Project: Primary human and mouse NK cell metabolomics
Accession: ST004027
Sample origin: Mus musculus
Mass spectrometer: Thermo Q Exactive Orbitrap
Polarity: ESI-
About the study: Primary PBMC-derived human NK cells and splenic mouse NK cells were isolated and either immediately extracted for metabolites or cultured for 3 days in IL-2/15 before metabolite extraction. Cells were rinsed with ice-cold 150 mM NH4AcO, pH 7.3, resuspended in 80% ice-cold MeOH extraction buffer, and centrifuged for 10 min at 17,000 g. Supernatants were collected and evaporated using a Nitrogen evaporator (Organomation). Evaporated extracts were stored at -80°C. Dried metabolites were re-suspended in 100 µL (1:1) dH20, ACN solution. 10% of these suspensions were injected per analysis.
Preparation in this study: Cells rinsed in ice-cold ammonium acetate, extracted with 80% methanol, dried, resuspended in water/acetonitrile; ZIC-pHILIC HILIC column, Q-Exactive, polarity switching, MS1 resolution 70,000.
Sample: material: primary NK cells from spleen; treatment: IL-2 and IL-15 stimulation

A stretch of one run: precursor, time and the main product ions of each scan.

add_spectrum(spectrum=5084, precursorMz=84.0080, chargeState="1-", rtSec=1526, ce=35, ions=[(84.0078,9999),(64.2106,8554),(50.3109,8339),(77.1369,8324),(62.2939,7641),(50.0664,6454)])

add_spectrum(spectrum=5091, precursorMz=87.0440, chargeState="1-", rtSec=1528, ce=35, ions=[(87.0441,9999),(74.6462,118),(67.2960,116),(61.1833,111),(58.6315,106),(51.4529,101),(50.7284,101)])

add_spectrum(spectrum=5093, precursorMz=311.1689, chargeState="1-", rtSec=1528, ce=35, ions=[(311.1688,9999),(183.0119,937),(91.0795,495),(91.0745,371),(105.9240,296),(137.0340,275)])

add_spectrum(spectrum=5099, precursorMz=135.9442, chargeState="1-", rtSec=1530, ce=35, ions=[(109.9410,9999),(135.9442,7275)])

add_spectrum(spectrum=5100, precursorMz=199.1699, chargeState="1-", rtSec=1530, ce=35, ions=[(199.1698,9999),(128.9960,6410),(68.9946,1623),(58.9927,1222),(146.9865,557),(155.1072,509),(99.0052,349),(111.0809,349),(135.0441,337),(113.0595,276),(180.9425,270),(155.0712,259),(154.8154,216),(77.0655,211)])

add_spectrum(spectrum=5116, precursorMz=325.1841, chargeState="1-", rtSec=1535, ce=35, ions=[(325.1844,9999),(183.0120,684),(91.0782,539),(159.8336,433),(116.8824,402),(83.0263,355),(82.0289,355),(83.0422,328),(67.0134,323),(61.0206,307)])

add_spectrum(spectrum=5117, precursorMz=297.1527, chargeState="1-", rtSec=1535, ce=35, ions=[(297.1536,9999),(183.0110,770),(91.0759,740)])

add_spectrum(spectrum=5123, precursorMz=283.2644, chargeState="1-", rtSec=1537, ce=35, ions=[(283.2643,9999),(260.3666,127),(101.7263,120),(88.4072,119),(62.9949,113),(69.4382,110)])

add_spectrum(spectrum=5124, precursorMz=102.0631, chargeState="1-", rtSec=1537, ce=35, ions=[(102.0631,9999),(60.9920,7011),(91.0772,319),(57.0333,264)])

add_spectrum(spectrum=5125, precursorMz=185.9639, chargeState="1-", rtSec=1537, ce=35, ions=[(115.9605,9999),(60.9919,8417),(125.0963,4343),(87.0076,3132),(108.9022,2903)])

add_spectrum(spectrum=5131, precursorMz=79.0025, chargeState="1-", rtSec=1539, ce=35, ions=[(60.9920,9999),(58.9929,376)])

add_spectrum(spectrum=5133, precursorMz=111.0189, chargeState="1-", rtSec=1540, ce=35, ions=[(111.0190,9999),(88.8112,142),(83.0492,137),(104.6968,112),(80.4483,106)])

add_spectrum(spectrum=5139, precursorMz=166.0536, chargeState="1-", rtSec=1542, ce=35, ions=[(166.0536,9999),(79.9562,3608),(80.9641,336),(68.9946,301)])

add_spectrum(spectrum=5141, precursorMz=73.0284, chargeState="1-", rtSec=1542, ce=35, ions=[(73.0283,9999),(71.2616,130)])

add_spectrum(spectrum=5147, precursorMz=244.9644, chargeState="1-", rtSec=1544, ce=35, ions=[(57.0335,9999),(87.0080,7948),(60.9921,7074),(131.0407,4650),(59.0129,4157),(64.9320,3725)])

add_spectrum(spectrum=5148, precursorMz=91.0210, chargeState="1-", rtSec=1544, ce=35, ions=[(74.9897,9999),(91.0209,1830),(75.9611,1177),(59.0128,757)])

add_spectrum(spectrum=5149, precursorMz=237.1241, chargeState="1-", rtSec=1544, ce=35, ions=[(237.1246,9999),(166.0535,7719),(193.1339,1577),(61.9872,555)])

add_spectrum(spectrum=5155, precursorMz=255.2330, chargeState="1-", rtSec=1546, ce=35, ions=[(255.2331,9999),(255.2025,71)])

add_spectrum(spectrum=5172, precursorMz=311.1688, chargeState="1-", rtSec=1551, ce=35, ions=[(311.1690,9999),(183.0117,963),(60.9919,669),(91.0786,328),(62.9963,302),(55.9554,272),(101.1002,269)])

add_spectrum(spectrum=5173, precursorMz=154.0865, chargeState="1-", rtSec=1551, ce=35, ions=[(154.0864,9999),(111.0440,2566),(75.6777,1056),(112.7735,1017),(109.7295,967),(106.7957,950),(74.7587,884),(61.5514,870),(52.4716,790)])

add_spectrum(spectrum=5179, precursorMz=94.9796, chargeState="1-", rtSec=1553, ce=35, ions=[(76.9689,9999),(94.9796,2536)])

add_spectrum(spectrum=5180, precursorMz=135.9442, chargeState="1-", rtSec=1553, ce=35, ions=[(109.9410,9999),(135.9442,6923)])

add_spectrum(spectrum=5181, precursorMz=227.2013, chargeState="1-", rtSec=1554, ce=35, ions=[(227.2017,9999),(73.0282,603),(113.0237,395),(141.0556,374),(98.0923,344)])

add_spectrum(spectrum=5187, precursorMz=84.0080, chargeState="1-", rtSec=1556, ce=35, ions=[(59.4435,9999)])

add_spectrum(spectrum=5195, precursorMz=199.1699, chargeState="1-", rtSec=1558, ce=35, ions=[(199.1697,9999),(128.9960,6152),(68.9946,1283),(58.9926,962),(146.9861,543),(111.0804,399),(91.0792,368),(99.0049,307),(180.9432,298),(97.0644,273),(87.0079,270),(155.1066,256),(137.0959,248),(91.0745,234)])

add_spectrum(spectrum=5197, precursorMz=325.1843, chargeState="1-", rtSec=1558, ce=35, ions=[(325.1840,9999),(183.0119,1224),(91.0776,779),(246.7378,477)])

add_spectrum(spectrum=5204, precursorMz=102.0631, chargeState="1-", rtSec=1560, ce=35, ions=[(102.0630,9999),(60.9920,6367),(57.0332,446),(59.0489,213),(91.0780,208)])

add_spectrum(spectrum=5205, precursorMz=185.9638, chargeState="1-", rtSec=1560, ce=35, ions=[(60.9920,9999),(115.9605,7039),(91.0788,6307),(61.9954,6246),(95.8779,5720)])

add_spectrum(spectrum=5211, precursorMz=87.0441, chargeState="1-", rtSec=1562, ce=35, ions=[(87.0440,9999),(84.4066,121),(71.1629,115),(52.8988,112),(56.3769,106),(51.4525,106),(57.7617,103)])

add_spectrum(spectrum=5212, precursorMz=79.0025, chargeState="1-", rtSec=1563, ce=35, ions=[(60.9920,9999),(78.9992,424),(58.9929,337)])

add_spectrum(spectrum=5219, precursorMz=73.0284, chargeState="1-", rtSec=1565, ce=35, ions=[(73.0284,9999),(60.6468,138),(57.7232,123),(51.6915,113),(52.1148,111),(65.5410,101)])

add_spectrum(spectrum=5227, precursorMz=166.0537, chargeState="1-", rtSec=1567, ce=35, ions=[(166.0536,9999),(79.9562,3291),(80.9641,300),(68.9945,250)])

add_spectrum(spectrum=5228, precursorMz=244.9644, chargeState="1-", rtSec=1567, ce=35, ions=[(60.9922,9999),(57.0336,6747),(87.0079,4702),(241.1812,4643),(69.0488,3957),(67.0676,3523)])

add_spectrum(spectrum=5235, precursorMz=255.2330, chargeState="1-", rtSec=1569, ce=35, ions=[(255.2330,9999),(255.2034,80)])

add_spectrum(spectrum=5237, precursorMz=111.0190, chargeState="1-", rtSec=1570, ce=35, ions=[(111.0189,9999),(96.3923,102),(64.2433,100)])

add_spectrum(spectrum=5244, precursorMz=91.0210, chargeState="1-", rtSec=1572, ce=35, ions=[(74.9897,9999),(91.0210,1634),(75.9611,1125),(59.0128,834),(58.0050,370)])

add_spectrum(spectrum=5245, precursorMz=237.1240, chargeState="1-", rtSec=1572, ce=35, ions=[(166.0535,9999),(237.1247,9779),(193.1341,1864),(77.9403,666),(107.9782,626)])

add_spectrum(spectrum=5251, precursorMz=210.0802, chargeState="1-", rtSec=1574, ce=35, ions=[(166.0536,9999),(79.9562,529),(91.0791,357)])

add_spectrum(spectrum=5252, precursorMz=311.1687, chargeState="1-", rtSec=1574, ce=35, ions=[(311.1690,9999),(183.0112,799),(267.7352,301),(91.0748,293),(167.9715,280)])

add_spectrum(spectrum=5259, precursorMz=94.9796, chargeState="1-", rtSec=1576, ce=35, ions=[(76.9689,9999),(94.9796,2602)])

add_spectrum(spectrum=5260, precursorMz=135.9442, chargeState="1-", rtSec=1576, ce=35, ions=[(109.9410,9999),(135.9442,7533)])

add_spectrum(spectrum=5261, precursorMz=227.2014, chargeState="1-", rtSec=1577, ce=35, ions=[(227.2014,9999),(73.0283,647),(113.0234,414),(97.0649,356),(91.0763,348),(189.0473,255),(141.0552,247),(57.0334,229)])

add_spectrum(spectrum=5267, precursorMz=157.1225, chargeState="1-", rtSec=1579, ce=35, ions=[(157.1227,9999),(113.0596,1294),(87.0077,517),(95.0492,417),(97.0651,115),(111.0800,109),(56.0382,101),(113.0958,96)])

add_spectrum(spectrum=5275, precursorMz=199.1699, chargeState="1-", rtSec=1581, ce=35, ions=[(199.1698,9999),(128.9960,6323),(68.9946,1567),(58.9927,1549),(146.9864,904),(155.1067,731),(91.0789,505),(137.0966,458),(57.0332,354),(168.9253,286),(191.1092,230),(69.9466,221)])

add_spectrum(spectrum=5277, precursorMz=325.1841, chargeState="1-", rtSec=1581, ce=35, ions=[(325.1845,9999),(183.0113,1111),(91.0764,759),(142.0910,559),(130.0148,503),(96.0819,478),(90.9184,424),(135.9805,419),(229.7998,415)])

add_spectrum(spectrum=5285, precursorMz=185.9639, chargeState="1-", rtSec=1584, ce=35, ions=[(115.9605,9999),(60.9920,8842),(124.9137,3366),(61.9955,3364),(110.0595,3352)])

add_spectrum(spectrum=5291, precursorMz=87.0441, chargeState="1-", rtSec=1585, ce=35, ions=[(87.0440,9999),(63.5688,116),(52.7229,110),(52.9077,105)])

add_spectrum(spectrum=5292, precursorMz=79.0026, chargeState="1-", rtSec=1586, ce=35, ions=[(60.9919,9999),(58.9927,455)])

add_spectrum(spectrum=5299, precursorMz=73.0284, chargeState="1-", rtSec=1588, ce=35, ions=[(73.0283,9999),(60.4198,152)])

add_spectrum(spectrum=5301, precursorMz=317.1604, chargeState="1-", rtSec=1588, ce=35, ions=[(87.0080,9999),(91.0783,7636),(73.0287,6049),(317.1615,5742),(155.0716,5283),(113.0594,4726),(240.9602,4453),(110.1136,4414),(201.2267,4277),(194.0734,4126),(63.9359,4055),(75.9911,3864)])

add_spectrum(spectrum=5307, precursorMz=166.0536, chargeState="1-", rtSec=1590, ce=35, ions=[(166.0536,9999),(79.9562,3435),(80.9641,406),(68.9946,305)])

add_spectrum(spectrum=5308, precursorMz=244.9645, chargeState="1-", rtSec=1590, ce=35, ions=[(60.9919,9999),(57.0334,9149),(166.0542,5493),(87.0076,4245),(59.0128,3825),(60.9590,3584),(78.0448,3371),(60.0313,2868)])

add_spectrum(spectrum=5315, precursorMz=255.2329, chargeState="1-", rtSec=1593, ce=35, ions=[(255.2330,9999),(91.0785,55)])

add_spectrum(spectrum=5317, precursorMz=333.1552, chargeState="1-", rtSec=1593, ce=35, ions=[(91.0803,9999),(91.0753,9760),(183.7747,7089),(145.0523,6059),(73.0282,6049),(58.9300,5361),(184.0459,5292),(58.9211,4914),(57.0333,4848)])

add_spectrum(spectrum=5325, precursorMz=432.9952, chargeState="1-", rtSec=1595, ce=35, ions=[(60.9920,9999),(91.0768,599)])

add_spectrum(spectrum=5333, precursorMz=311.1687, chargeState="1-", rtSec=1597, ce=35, ions=[(311.1690,9999),(183.0116,748),(91.0768,563),(148.0918,431),(190.1063,401),(242.1249,386),(257.2876,382),(60.9919,331),(64.9698,288)])

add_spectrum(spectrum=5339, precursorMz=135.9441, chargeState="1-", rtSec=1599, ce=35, ions=[(109.9409,9999),(135.9441,7045)])

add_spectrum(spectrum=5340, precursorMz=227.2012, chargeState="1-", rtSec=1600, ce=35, ions=[(227.2016,9999),(73.0283,468),(165.0911,409),(114.0632,269),(130.9958,256)])

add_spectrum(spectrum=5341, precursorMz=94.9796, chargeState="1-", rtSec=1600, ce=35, ions=[(76.9689,9999),(94.9795,2649)])

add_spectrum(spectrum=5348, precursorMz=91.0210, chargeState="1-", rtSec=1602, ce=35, ions=[(74.9897,9999),(91.0210,2096),(75.9611,1244),(59.0127,619)])

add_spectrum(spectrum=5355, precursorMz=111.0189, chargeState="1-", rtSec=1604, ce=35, ions=[(111.0189,9999),(95.0212,97)])

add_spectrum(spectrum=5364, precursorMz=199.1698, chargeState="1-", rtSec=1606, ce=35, ions=[(199.1698,9999),(128.9960,5761),(68.9946,1736),(58.9926,998),(146.9868,722),(155.1070,505),(180.9434,351),(113.0597,329),(99.0055,305),(57.0332,281),(136.8408,233),(56.9734,197)])

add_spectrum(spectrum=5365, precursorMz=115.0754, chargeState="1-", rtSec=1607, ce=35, ions=[(115.0754,9999),(71.0491,6869),(97.0286,1653),(71.0127,573),(78.9630,394)])

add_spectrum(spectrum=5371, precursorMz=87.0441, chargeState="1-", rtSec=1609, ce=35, ions=[(87.0440,9999),(64.7861,127),(62.3812,121),(73.3857,116),(53.0872,116)])

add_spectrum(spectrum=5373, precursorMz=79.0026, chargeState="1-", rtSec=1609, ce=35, ions=[(60.9920,9999),(58.9927,313)])

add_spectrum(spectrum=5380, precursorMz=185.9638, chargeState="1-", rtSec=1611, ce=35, ions=[(60.9918,9999),(115.9604,7489),(173.1285,4558),(91.0751,4331),(73.9534,3296)])

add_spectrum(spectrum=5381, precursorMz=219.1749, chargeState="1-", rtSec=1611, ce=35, ions=[(219.1753,9999),(201.1118,584),(87.0077,476),(163.0395,458),(57.0333,389),(73.0283,289),(76.9004,226),(91.0764,218),(88.9422,190)])

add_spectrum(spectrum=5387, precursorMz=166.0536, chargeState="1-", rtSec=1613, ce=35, ions=[(166.0537,9999),(79.9562,3559),(80.9641,357),(68.9946,267)])

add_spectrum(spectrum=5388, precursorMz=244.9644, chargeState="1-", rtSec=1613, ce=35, ions=[(60.9920,9999),(57.0333,5170),(59.0128,3161),(167.8061,2866),(241.3020,2795)])

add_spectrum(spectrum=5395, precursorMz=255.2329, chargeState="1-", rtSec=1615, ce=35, ions=[(255.2331,9999),(191.0500,50)])

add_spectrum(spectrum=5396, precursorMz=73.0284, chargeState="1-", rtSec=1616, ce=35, ions=[(73.0284,9999),(51.1091,127),(62.7366,127),(53.9803,117),(60.1581,114)])

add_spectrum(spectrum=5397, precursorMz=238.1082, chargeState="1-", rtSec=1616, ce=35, ions=[(194.1174,9999),(238.1079,4980),(94.0651,3335),(97.0652,2903),(68.9438,1761)])

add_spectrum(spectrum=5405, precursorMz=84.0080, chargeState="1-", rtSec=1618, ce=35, ions=[(84.0080,9999),(83.5587,5947)])

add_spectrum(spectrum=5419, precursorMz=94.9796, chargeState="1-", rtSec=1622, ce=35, ions=[(76.9689,9999),(94.9796,2834)])

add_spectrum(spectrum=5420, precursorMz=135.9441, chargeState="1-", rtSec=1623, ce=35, ions=[(109.9410,9999),(135.9442,7206)])

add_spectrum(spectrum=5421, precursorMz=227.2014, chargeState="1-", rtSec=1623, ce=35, ions=[(227.2016,9999),(73.0282,483),(113.0233,476),(178.7793,341),(88.9005,336),(165.1278,328),(183.1011,326),(160.0675,314),(149.0948,305),(53.0281,267)])

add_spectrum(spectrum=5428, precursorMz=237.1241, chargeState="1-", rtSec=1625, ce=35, ions=[(166.0536,9999),(237.1246,9272),(193.1342,1684),(91.0772,1017),(94.9575,754)])

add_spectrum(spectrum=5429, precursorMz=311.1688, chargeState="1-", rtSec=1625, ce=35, ions=[(311.1692,9999),(183.0116,944),(91.0784,768),(74.9407,402),(68.0316,361),(252.0977,348),(148.0585,317)])

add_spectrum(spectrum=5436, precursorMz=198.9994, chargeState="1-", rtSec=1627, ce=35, ions=[(128.9960,9999),(68.9946,2754),(58.9927,1735),(146.9867,866),(91.0768,489),(155.1073,475),(111.0804,421),(57.9408,304)])

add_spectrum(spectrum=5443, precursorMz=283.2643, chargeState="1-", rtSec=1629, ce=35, ions=[(283.2643,9999),(119.5308,204),(119.8927,189),(181.5368,187),(76.5220,185),(83.0494,182),(70.6078,177),(56.5492,150)])

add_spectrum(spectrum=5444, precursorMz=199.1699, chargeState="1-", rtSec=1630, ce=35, ions=[(199.1699,9999),(128.9960,6474),(68.9945,2229),(58.9928,1465),(146.9862,516),(155.1072,512),(190.9616,357),(91.0785,321),(99.0054,294),(90.9000,257)])

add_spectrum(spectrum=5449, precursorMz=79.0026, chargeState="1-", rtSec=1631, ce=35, ions=[(60.9919,9999),(58.9928,432)])

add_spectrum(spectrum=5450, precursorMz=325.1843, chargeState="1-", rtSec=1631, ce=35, ions=[(325.1845,9999),(183.0116,790),(91.0760,744),(212.1055,626)])

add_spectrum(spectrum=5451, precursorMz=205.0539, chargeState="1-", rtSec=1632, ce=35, ions=[(85.0287,9999),(166.0546,8637),(187.0976,3242),(91.0784,2497),(89.9392,2083),(67.0530,2056),(52.0154,1883)])

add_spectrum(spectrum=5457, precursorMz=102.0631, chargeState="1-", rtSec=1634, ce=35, ions=[(102.0631,9999),(60.9920,6777),(91.0783,442),(73.0285,321),(57.0333,295)])

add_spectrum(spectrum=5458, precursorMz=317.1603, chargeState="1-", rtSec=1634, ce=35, ions=[(87.0074,9999),(115.9997,4001),(240.9209,3974),(130.9285,3747),(91.0764,3471),(99.0437,3425),(53.0194,3281),(76.0953,3154)])

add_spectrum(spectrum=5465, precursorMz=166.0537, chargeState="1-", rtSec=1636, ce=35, ions=[(166.0536,9999),(79.9562,3359),(80.9640,397),(68.9946,317)])

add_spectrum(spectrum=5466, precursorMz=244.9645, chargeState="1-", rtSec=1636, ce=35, ions=[(60.9920,9999),(57.0336,6284),(87.0078,5361),(212.7590,4606),(78.9571,4045),(59.0128,3659)])

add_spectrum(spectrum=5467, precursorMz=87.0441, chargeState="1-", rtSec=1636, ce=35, ions=[(87.0440,9999),(66.6813,133),(70.8794,126),(70.4695,123)])

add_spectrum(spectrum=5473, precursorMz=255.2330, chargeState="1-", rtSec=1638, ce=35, ions=[(255.2331,9999),(100.9588,52)])

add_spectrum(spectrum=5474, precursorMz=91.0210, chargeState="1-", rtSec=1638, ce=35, ions=[(74.9896,9999),(91.0210,1803),(75.9611,1198),(59.0127,669),(72.9920,304)])
